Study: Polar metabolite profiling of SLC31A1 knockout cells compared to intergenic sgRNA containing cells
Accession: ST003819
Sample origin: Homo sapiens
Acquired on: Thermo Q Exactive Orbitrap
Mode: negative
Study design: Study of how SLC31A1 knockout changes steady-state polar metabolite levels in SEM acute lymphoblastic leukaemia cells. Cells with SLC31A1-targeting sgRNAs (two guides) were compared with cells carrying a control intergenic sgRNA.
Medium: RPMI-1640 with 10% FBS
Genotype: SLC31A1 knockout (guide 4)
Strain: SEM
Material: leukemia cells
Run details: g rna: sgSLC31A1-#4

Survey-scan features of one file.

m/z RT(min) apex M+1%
238.036 9.96 1.8e5 -
295.056 9.96 1.7e5 -
334.078 9.98 1.2e6 16
220.083 9.98 1.7e5 -
398.054 10.00 1.9e5 -
362.054 10.02 4.1e5 -
525.036 10.02 2.0e5 -
464.072 10.02 1.8e5 -
399.057 10.02 1.8e5 -
372.057 10.02 1.7e5 -
249.050 10.02 1.7e5 -
506.058 10.04 2.1e6 18
289.056 10.04 1.4e6 10
132.030 10.04 1.1e6 -
137.041 10.04 1.1e6 -
465.069 10.04 7.0e5 -
232.046 10.04 5.9e5 -
114.020 10.04 3.4e5 -
493.064 10.04 3.0e5 -
374.086 10.04 2.4e5 -
118.051 10.04 2.0e5 -
435.059 10.04 2.0e5 -
475.054 10.04 1.9e5 -
523.074 10.04 1.9e5 -
165.067 10.04 1.8e5 -
365.054 10.05 2.2e6 10
447.059 10.05 1.0e6 21
364.057 10.05 6.4e5 -
272.041 10.05 3.9e5 -
446.062 10.05 3.3e5 -
333.028 10.05 3.2e5 -
477.069 10.05 3.1e5 -
144.030 10.05 2.8e5 -
383.047 10.05 2.7e5 -
412.034 10.05 2.4e5 -
579.102 10.05 2.0e5 -
489.069 10.05 2.0e5 -
390.036 10.07 1.3e6 -
213.023 10.07 7.7e5 -
118.999 10.07 7.5e5 -
385.015 10.07 3.5e5 -
362.042 10.07 3.3e5 -
566.114 10.07 2.6e5 -
185.112 10.07 1.7e5 -
179.035 10.07 1.6e5 -
502.980 10.09 1.0e6 19
230.031 10.09 9.2e5 -
461.074 10.09 6.6e5 -
294.993 10.09 4.4e5 -
386.979 10.09 4.2e5 -
406.992 10.09 3.8e5 -
343.020 10.09 3.6e5 -
599.020 10.09 3.5e5 -
243.051 10.09 3.4e5 -
371.019 10.09 2.2e5 -
460.078 10.09 2.0e5 -
405.029 10.11 9.7e5 -
72.993 10.11 6.6e5 -
168.030 10.11 6.4e5 -
332.062 10.11 6.2e5 -
213.002 10.11 4.1e5 -
675.073 10.11 2.8e5 -
124.040 10.11 2.1e5 -
221.030 10.13 1.9e6 8
319.031 10.13 1.8e6 16
398.019 10.13 2.0e5 -
202.012 10.13 1.9e5 -
304.068 10.15 2.4e6 14
364.069 10.15 1.6e6 -
363.073 10.15 4.8e5 -
345.047 10.15 4.8e5 -
273.073 10.15 1.7e5 -
125.024 10.17 1.7e6 -
181.014 10.17 6.5e5 -
97.029 10.17 4.6e5 -
203.056 10.17 3.3e5 -
248.078 10.19 6.9e5 -
303.072 10.19 3.4e5 -
230.067 10.19 3.1e5 -
110.025 10.19 2.9e5 -
201.004 10.19 1.9e5 -
449.094 10.19 1.7e5 -
439.109 10.21 1.7e6 22
160.025 10.21 5.6e5 -
88.040 10.21 5.1e5 -
176.056 10.21 4.8e5 -
356.063 10.21 4.1e5 -
327.036 10.21 3.1e5 -
123.045 10.21 1.7e5 -
223.046 10.23 2.2e6 -
119.035 10.23 1.5e6 -
264.072 10.23 1.4e6 14
285.025 10.23 6.6e5 -
469.120 10.23 3.8e5 -
442.120 10.23 3.2e5 -
378.076 10.23 1.8e5 -
124.004 10.23 1.7e5 -
133.014 10.25 1.8e6 -
375.074 10.25 1.4e6 18
329.052 10.25 1.2e6 14
395.083 10.25 4.3e5 -
220.046 10.25 3.8e5 -
197.913 10.25 2.6e5 -
284.041 10.25 2.2e5 -
283.046 10.25 2.2e5 -
410.102 10.27 1.6e6 -
337.106 10.27 9.2e5 -
256.046 10.27 8.3e5 -
204.051 10.27 7.2e5 -
359.062 10.27 6.1e5 -
353.073 10.27 5.4e5 -
374.077 10.27 3.7e5 -
186.038 10.27 3.2e5 -
145.051 10.27 2.6e5 -
338.090 10.27 2.5e5 -
253.035 10.27 2.1e5 -
308.080 10.27 2.0e5 -
428.065 10.27 2.0e5 -
313.057 10.27 1.9e5 -
323.029 10.27 1.7e5 -
390.104 10.27 1.6e5 -
393.068 10.29 1.1e6 -
414.068 10.29 7.7e5 -
276.072 10.29 6.0e5 -
219.015 10.29 5.3e5 -
98.025 10.29 3.6e5 -
268.030 10.29 3.1e5 -
111.045 10.29 3.1e5 -
297.025 10.29 2.7e5 -
336.110 10.29 2.2e5 -
236.049 10.29 2.1e5 -
333.083 10.29 1.7e5 -
300.073 10.29 1.6e5 -
357.047 10.30 1.1e6 18
315.036 10.30 4.9e5 -
351.103 10.30 4.8e5 -
237.124 10.30 3.6e5 -
348.057 10.30 3.5e5 -
435.078 10.30 2.9e5 -
130.023 10.30 2.4e5 -
213.004 10.30 2.3e5 -
279.072 10.30 2.0e5 -
253.046 10.30 1.6e5 -
287.041 10.32 1.1e6 -
423.078 10.32 7.6e5 17
73.029 10.32 6.6e5 -
219.051 10.32 4.7e5 -
378.104 10.32 4.0e5 -
346.078 10.32 3.6e5 -
237.061 10.32 3.4e5 -
302.533 10.32 3.1e5 -
237.004 10.32 2.7e5 -
198.061 10.32 2.6e5 -
408.115 10.32 2.0e5 -
375.093 10.32 2.0e5 -
755.080 10.32 2.0e5 -
362.073 10.32 1.9e5 -
156.030 10.32 1.7e5 -
228.015 10.34 6.7e5 -
336.075 10.34 4.1e5 -
419.083 10.34 3.5e5 -
337.058 10.34 3.3e5 -
613.143 10.34 2.1e5 -
319.048 10.34 2.0e5 -
453.088 10.34 2.0e5 -
154.996 10.34 1.8e5 -
254.031 10.34 1.7e5 -
392.083 10.34 1.7e5 -
163.080 10.34 1.6e5 -
290.052 10.36 1.1e6 25
197.977 10.36 5.9e5 -
435.095 10.36 3.3e5 -
202.072 10.36 3.1e5 -
400.069 10.36 2.8e5 -
197.999 10.36 2.5e5 -
331.068 10.36 2.3e5 -
167.989 10.36 1.8e5 -
386.073 10.36 1.7e5 -
252.072 10.38 1.1e6 -
365.072 10.38 5.4e5 -
225.041 10.38 4.5e5 -
401.073 10.38 3.0e5 -
421.062 10.38 1.7e5 -
288.044 10.38 1.7e5 -
316.068 10.40 1.1e6 -
363.057 10.40 9.8e5 15
185.046 10.40 3.4e5 -
218.067 10.40 3.0e5 -
195.030 10.40 2.8e5 -
154.003 10.40 2.1e5 -
431.083 10.40 1.6e5 -
307.067 10.42 1.9e6 -
280.067 10.42 1.1e6 -
291.072 10.42 5.3e5 -
307.031 10.42 4.4e5 -
218.039 10.42 2.4e5 -
447.078 10.42 2.3e5 -
189.004 10.42 1.9e5 -
206.067 10.42 1.7e5 -
263.041 10.44 1.5e6 13
